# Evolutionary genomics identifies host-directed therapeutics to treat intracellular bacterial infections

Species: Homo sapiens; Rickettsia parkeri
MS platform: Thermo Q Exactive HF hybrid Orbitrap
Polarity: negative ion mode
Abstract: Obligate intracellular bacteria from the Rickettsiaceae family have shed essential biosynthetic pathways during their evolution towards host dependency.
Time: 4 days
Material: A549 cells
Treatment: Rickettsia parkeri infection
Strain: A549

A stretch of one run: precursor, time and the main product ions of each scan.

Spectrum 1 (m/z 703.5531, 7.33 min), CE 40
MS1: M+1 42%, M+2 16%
59.013	100
301.788	4

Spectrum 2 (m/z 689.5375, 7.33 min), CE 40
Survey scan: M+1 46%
253.227	30
301.771	100
301.814	72
338.162	36
360.302	33
648.690	32

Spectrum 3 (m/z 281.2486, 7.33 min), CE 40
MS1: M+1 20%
70.315	1
281.249	100

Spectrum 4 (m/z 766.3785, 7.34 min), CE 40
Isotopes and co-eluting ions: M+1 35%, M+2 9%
59.013	100
301.798	10
538.983	2

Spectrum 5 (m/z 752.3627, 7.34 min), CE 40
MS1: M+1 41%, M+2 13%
73.918	23
114.939	27
130.039	22
292.744	26
301.805	100
305.249	31
379.015	25

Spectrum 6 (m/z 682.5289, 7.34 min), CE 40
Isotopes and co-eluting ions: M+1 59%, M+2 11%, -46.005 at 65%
59.013	6
61.987	100

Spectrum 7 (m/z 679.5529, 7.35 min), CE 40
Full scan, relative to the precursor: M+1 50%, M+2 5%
59.013	100
301.808	3
619.585	4

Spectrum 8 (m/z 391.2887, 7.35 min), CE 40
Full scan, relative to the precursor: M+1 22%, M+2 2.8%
59.013	100
301.787	4
331.268	3

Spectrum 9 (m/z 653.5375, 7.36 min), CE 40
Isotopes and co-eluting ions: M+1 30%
59.013	100
62.061	3
65.882	2
159.162	3
187.877	3
301.777	4
301.811	4
593.569	15
635.386	3

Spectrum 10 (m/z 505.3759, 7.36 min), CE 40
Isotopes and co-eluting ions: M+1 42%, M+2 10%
51.922	3
59.013	100
103.066	3
133.973	2
152.994	3
301.800	11
331.267	3
350.742	3
445.355	8
455.516	3

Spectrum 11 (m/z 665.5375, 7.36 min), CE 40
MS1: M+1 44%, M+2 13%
68.025	16
104.921	19
301.785	100
619.587	52

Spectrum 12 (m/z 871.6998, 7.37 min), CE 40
61.987	100
78.958	48
168.042	11
301.798	2
797.655	21
811.674	3
